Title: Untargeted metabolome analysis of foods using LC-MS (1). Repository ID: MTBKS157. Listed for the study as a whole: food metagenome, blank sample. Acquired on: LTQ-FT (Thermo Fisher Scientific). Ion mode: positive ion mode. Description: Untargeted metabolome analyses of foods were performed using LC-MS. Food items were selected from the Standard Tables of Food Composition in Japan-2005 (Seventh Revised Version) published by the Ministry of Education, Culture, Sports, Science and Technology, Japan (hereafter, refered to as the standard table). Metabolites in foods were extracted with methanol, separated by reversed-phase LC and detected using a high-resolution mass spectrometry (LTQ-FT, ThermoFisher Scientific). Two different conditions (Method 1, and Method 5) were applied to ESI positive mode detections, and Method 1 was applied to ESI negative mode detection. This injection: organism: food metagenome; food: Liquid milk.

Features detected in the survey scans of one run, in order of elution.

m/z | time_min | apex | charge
397.217 | 83.04 | 7.8e3 | -
700.424 | 83.04 | 3.1e3 | -
392.229 | 83.04 | 2.8e3 | -
516.971 | 83.09 | 3.8e3 | -
376.287 | 83.13 | 4.1e4 | 1
615.788 | 83.13 | 2.9e3 | -
378.211 | 83.16 | 5.6e3 | -
967.417 | 83.16 | 5.2e3 | -
381.080 | 83.16 | 2.7e3 | -
472.319 | 83.21 | 4.3e3 | -
374.239 | 83.21 | 3.3e3 | -
333.263 | 83.21 | 3.2e3 | -
342.252 | 83.26 | 1.3e4 | -
381.243 | 83.26 | 1.2e4 | 1
317.268 | 83.26 | 5.0e3 | -
632.402 | 83.26 | 4.7e3 | -
677.018 | 83.26 | 4.5e3 | -
369.224 | 83.26 | 3.1e3 | -
390.303 | 83.31 | 1.7e4 | -
374.289 | 83.31 | 2.9e3 | -
350.289 | 83.40 | 4.3e3 | -
1104.812 | 83.40 | 3.3e3 | -
518.459 | 83.44 | 2.8e3 | -
454.292 | 83.49 | 4.0e4 | 1
494.324 | 83.49 | 2.2e4 | 1
613.692 | 83.49 | 2.8e3 | -
478.292 | 83.53 | 8.3e3 | -
563.832 | 83.53 | 3.5e3 | -
329.287 | 83.53 | 3.4e3 | -
444.294 | 83.53 | 3.2e3 | -
313.237 | 83.69 | 7.3e3 | -
522.285 | 83.69 | 7.0e3 | -
441.271 | 83.69 | 3.1e3 | -
329.267 | 83.73 | 5.3e3 | -
959.670 | 83.73 | 4.4e3 | -
479.847 | 83.73 | 3.6e3 | -
347.272 | 83.77 | 5.5e3 | -
285.205 | 83.80 | 2.7e3 | -
255.195 | 83.80 | 2.7e3 | -
613.820 | 83.85 | 1.1e4 | -
517.715 | 83.85 | 7.3e3 | -
1124.098 | 83.85 | 6.4e3 | -
374.238 | 83.85 | 3.1e3 | -
430.388 | 83.93 | 8.0e3 | -
347.264 | 83.93 | 4.6e3 | -
333.261 | 83.93 | 2.7e3 | -
374.290 | 83.96 | 3.1e3 | -
964.820 | 84.00 | 9.2e3 | -
843.093 | 84.00 | 8.7e3 | -
562.950 | 84.00 | 8.6e3 | -
750.202 | 84.00 | 7.7e3 | -
967.415 | 84.00 | 7.2e3 | -
612.644 | 84.00 | 7.2e3 | -
677.019 | 84.00 | 6.9e3 | -
519.210 | 84.00 | 6.9e3 | -
561.193 | 84.00 | 6.3e3 | -
962.239 | 84.00 | 6.1e3 | -
1120.606 | 84.00 | 5.7e3 | -
560.318 | 84.00 | 5.2e3 | -
610.564 | 84.00 | 4.6e3 | -
613.690 | 84.00 | 4.0e3 | -
436.310 | 84.03 | 2.8e3 | -
549.277 | 84.07 | 4.0e3 | -
392.227 | 84.11 | 2.7e3 | -
441.270 | 84.15 | 3.6e3 | -
254.090 | 84.15 | 2.6e3 | -
333.281 | 84.18 | 3.7e3 | -
227.200 | 84.18 | 2.6e3 | -
387.217 | 84.22 | 3.4e3 | -
504.308 | 84.35 | 3.6e4 | 1
285.224 | 84.35 | 9.4e3 | -
367.192 | 84.35 | 2.9e3 | -
454.254 | 84.39 | 4.6e3 | -
673.217 | 84.42 | 4.5e3 | -
847.062 | 84.42 | 4.0e3 | -
656.400 | 84.42 | 3.2e3 | -
284.266 | 84.42 | 2.9e3 | -
362.254 | 84.46 | 3.6e3 | -
360.148 | 84.59 | 3.6e3 | -
444.297 | 84.62 | 4.4e3 | -
369.223 | 84.62 | 3.0e3 | -
408.315 | 84.66 | 7.4e3 | -
374.238 | 84.66 | 3.5e3 | -
343.123 | 84.66 | 3.3e3 | -
399.253 | 84.70 | 9.3e3 | -
562.951 | 84.70 | 6.7e3 | -
700.429 | 84.70 | 2.7e3 | -
271.209 | 84.78 | 4.3e3 | -
391.250 | 84.78 | 2.7e3 | -
279.159 | 84.82 | 4.3e3 | -
1104.833 | 84.82 | 3.7e3 | -
760.468 | 84.82 | 2.9e3 | -
282.251 | 84.82 | 2.7e3 | -
323.240 | 84.86 | 9.0e3 | -
394.298 | 84.93 | 3.0e4 | 1
415.227 | 84.93 | 9.0e3 | 1
613.687 | 84.93 | 3.3e3 | -
482.323 | 84.98 | 1.3e4 | -
428.373 | 84.98 | 3.4e3 | -
333.280 | 84.98 | 3.4e3 | -
400.254 | 84.98 | 2.6e3 | -
544.341 | 85.02 | 3.4e3 | -
615.789 | 85.02 | 3.0e3 | -
535.837 | 85.10 | 6.4e3 | -
561.194 | 85.10 | 4.5e3 | -
333.265 | 85.14 | 3.7e3 | -
750.203 | 85.19 | 6.3e3 | -
284.266 | 85.19 | 3.0e3 | -
482.104 | 85.19 | 2.7e3 | -
610.563 | 85.23 | 4.4e3 | -
677.021 | 85.28 | 5.1e3 | -
416.231 | 85.28 | 2.8e3 | -
365.104 | 85.32 | 2.9e3 | -
330.263 | 85.32 | 2.7e3 | -
614.739 | 85.44 | 6.5e3 | -
519.210 | 85.44 | 5.7e3 | -
563.834 | 85.44 | 4.2e3 | -
1125.884 | 85.44 | 4.0e3 | -
839.166 | 85.47 | 3.7e3 | -
351.210 | 85.47 | 2.8e3 | -
271.190 | 85.51 | 5.7e3 | -
562.509 | 85.51 | 2.9e3 | -
344.243 | 85.51 | 2.6e3 | -
907.576 | 85.55 | 1.8e4 | 1
613.823 | 85.55 | 8.9e3 | -
612.645 | 85.55 | 6.4e3 | -
831.557 | 85.55 | 3.0e3 | -
461.196 | 85.58 | 6.6e3 | -
518.838 | 85.58 | 3.8e3 | -
454.245 | 85.63 | 6.8e3 | -
325.198 | 85.63 | 6.7e3 | -
291.195 | 85.68 | 9.8e3 | -
843.093 | 85.68 | 8.3e3 | -
276.159 | 85.68 | 7.4e3 | -
830.564 | 85.68 | 6.0e3 | -
207.159 | 85.68 | 2.6e3 | -
677.017 | 85.73 | 4.7e3 | -
561.630 | 85.73 | 3.0e3 | -
397.218 | 85.78 | 3.8e3 | -
964.825 | 85.86 | 7.7e3 | -
962.245 | 85.86 | 6.8e3 | -
460.355 | 85.86 | 4.6e3 | -
327.215 | 85.86 | 3.9e3 | -
436.307 | 85.86 | 3.8e3 | -
479.848 | 85.86 | 3.1e3 | -
494.324 | 85.90 | 7.0e3 | -
343.125 | 85.95 | 2.9e3 | -
279.232 | 86.00 | 1.1e4 | -
569.495 | 86.00 | 6.5e3 | -
275.221 | 86.04 | 4.8e4 | 1
517.716 | 86.04 | 6.5e3 | -
325.212 | 86.04 | 4.1e3 | -
350.290 | 86.04 | 3.4e3 | -
374.239 | 86.04 | 3.3e3 | -
309.205 | 86.04 | 3.2e3 | -
459.280 | 86.04 | 2.9e3 | -
519.210 | 86.08 | 5.5e3 | -
423.294 | 86.08 | 3.0e3 | -
257.211 | 86.12 | 6.6e3 | -
404.318 | 86.12 | 3.2e3 | -
410.240 | 86.12 | 2.6e3 | -
520.339 | 86.16 | 2.5e4 | 1
962.249 | 86.24 | 5.8e3 | -
296.257 | 86.24 | 3.4e3 | -
273.242 | 86.34 | 2.1e4 | 1
614.737 | 86.34 | 6.7e3 | -
967.418 | 86.34 | 4.8e3 | -
613.690 | 86.34 | 3.2e3 | -
444.299 | 86.43 | 3.9e3 | -
255.231 | 86.48 | 1.2e4 | -
562.950 | 86.48 | 5.8e3 | -
563.837 | 86.48 | 4.5e3 | -
454.284 | 86.48 | 4.2e3 | -
333.265 | 86.56 | 5.8e3 | -
1124.110 | 86.56 | 3.8e3 | -
343.122 | 86.56 | 2.6e3 | -
545.343 | 86.63 | 5.3e3 | -
360.238 | 86.63 | 2.8e3 | -
747.088 | 86.67 | 4.4e3 | -
504.308 | 86.67 | 3.5e3 | -
959.680 | 86.72 | 5.1e3 | -
282.251 | 86.72 | 3.2e3 | -
284.266 | 86.72 | 2.9e3 | -
544.339 | 86.76 | 1.5e4 | -
329.267 | 86.76 | 3.0e3 | -
404.318 | 86.76 | 3.0e3 | -
308.279 | 86.83 | 5.9e3 | -
530.327 | 86.83 | 2.8e3 | -
385.201 | 86.87 | 3.0e3 | -
522.283 | 86.95 | 2.4e4 | 1
374.238 | 86.95 | 3.4e3 | -
490.268 | 86.95 | 2.6e3 | -
443.188 | 86.95 | 2.6e3 | -
375.256 | 86.98 | 5.2e3 | -
423.295 | 86.98 | 3.3e3 | -
760.463 | 87.03 | 3.4e3 | -
291.252 | 87.07 | 4.6e3 | -
804.486 | 87.07 | 3.4e3 | -
848.514 | 87.07 | 2.9e3 | -
392.229 | 87.07 | 2.9e3 | -
